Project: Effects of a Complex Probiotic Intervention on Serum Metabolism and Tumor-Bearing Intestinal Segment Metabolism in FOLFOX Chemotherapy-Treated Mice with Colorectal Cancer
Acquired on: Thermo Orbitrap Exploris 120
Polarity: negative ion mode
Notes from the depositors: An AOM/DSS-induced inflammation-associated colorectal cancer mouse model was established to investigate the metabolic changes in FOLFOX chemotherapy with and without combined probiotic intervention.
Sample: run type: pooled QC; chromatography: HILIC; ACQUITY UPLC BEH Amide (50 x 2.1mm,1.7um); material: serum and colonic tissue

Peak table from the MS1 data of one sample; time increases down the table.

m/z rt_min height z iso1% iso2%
200.092 2.80 1.5e5 - - -
243.048 2.80 1.3e5 - - -
229.143 2.80 1.2e5 - - -
362.094 2.80 1.2e5 - - -
112.015 2.80 1.2e5 - - -
72.993 2.80 1.2e5 - - -
238.992 2.80 1.2e5 - - -
102.019 2.80 1.1e5 - - -
265.067 2.80 1.1e5 - - -
337.053 2.80 1.1e5 - - -
220.995 2.80 1.0e5 - - -
401.074 2.80 9.9e4 - - -
196.060 2.80 9.8e4 - - -
305.021 2.80 9.6e4 - - -
435.294 2.80 9.4e4 - - -
321.079 2.80 9.4e4 - - -
151.006 2.80 9.3e4 - - -
396.981 2.80 8.9e4 - - -
141.004 2.80 8.1e4 - - -
463.326 2.80 8.1e4 - - -
246.073 2.80 7.2e4 - - -
349.123 2.80 7.1e4 - - -
459.294 2.80 7.0e4 - - -
335.108 2.80 6.9e4 - - -
352.123 2.80 6.6e4 - - -
314.979 2.80 6.5e4 - - -
111.031 2.80 6.4e4 - - -
258.981 2.80 6.0e4 - - -
282.081 2.80 5.9e4 - - -
264.071 2.80 5.7e4 - - -
320.996 2.80 5.3e4 - - -
158.988 2.80 5.3e4 - - -
251.094 2.80 5.2e4 - - -
313.076 2.80 5.2e4 - - -
145.098 2.80 5.2e4 - - -
249.024 2.80 5.2e4 - - -
232.063 2.80 5.0e4 - - -
155.020 2.80 4.6e4 - - -
126.904 2.80 4.5e4 - - -
346.036 2.80 4.4e4 - - -
277.032 2.80 4.3e4 - - -
260.979 2.80 4.1e4 - - -
300.065 2.80 4.0e4 - - -
82.029 2.82 5.3e5 - - -
267.082 2.82 4.6e5 - - -
193.034 2.82 3.8e5 - - -
314.063 2.82 3.6e5 - - -
99.008 2.82 2.3e5 - - -
129.019 2.82 2.3e5 - - -
298.068 2.82 2.2e5 - - -
132.867 2.82 2.0e5 - - -
172.061 2.82 1.9e5 - - -
89.027 2.82 1.8e5 - - -
192.028 2.82 1.6e5 - - -
89.020 2.82 1.5e5 - - -
99.045 2.82 1.5e5 - - -
243.134 2.82 1.3e5 - - -
321.066 2.82 1.3e5 - - -
316.060 2.82 1.1e5 - - -
292.084 2.82 9.2e4 - - -
461.310 2.82 8.3e4 - - -
385.114 2.82 8.1e4 - - -
229.001 2.82 7.3e4 - - -
114.019 2.82 7.0e4 - - -
116.972 2.82 6.7e4 - - -
275.052 2.82 6.6e4 - - -
554.256 2.82 6.5e4 - - -
179.072 2.82 6.3e4 - - -
90.009 2.82 6.3e4 - - -
186.076 2.82 5.5e4 - - -
320.984 2.82 5.3e4 - - -
136.862 2.82 4.9e4 - - -
270.251 2.82 4.7e4 - - -
517.022 2.82 4.7e4 - - -
157.993 2.82 3.6e4 - - -
105.037 2.83 4.0e5 - - -
117.019 2.83 3.8e5 - - -
550.313 2.83 1.9e5 - - -
254.015 2.83 1.9e5 - - -
155.045 2.83 1.8e5 - - -
307.083 2.83 1.7e5 - - -
381.007 2.83 1.5e5 - - -
333.006 2.83 1.5e5 - - -
452.081 2.83 1.4e5 - - -
147.065 2.83 1.4e5 - - -
174.992 2.83 1.3e5 - - -
367.128 2.83 1.2e5 - - -
357.108 2.83 1.2e5 - - -
219.076 2.83 1.1e5 - - -
222.061 2.83 1.1e5 - - -
281.239 2.83 9.9e4 - - -
267.071 2.83 9.2e4 - - -
299.097 2.83 7.7e4 - - -
422.113 2.83 7.3e4 - - -
374.990 2.83 6.4e4 - - -
145.038 2.83 6.1e4 - - -
113.018 2.83 5.9e4 - - -
222.069 2.83 5.1e4 - - -
142.014 2.83 4.9e4 - - -
449.107 2.83 4.3e4 - - -
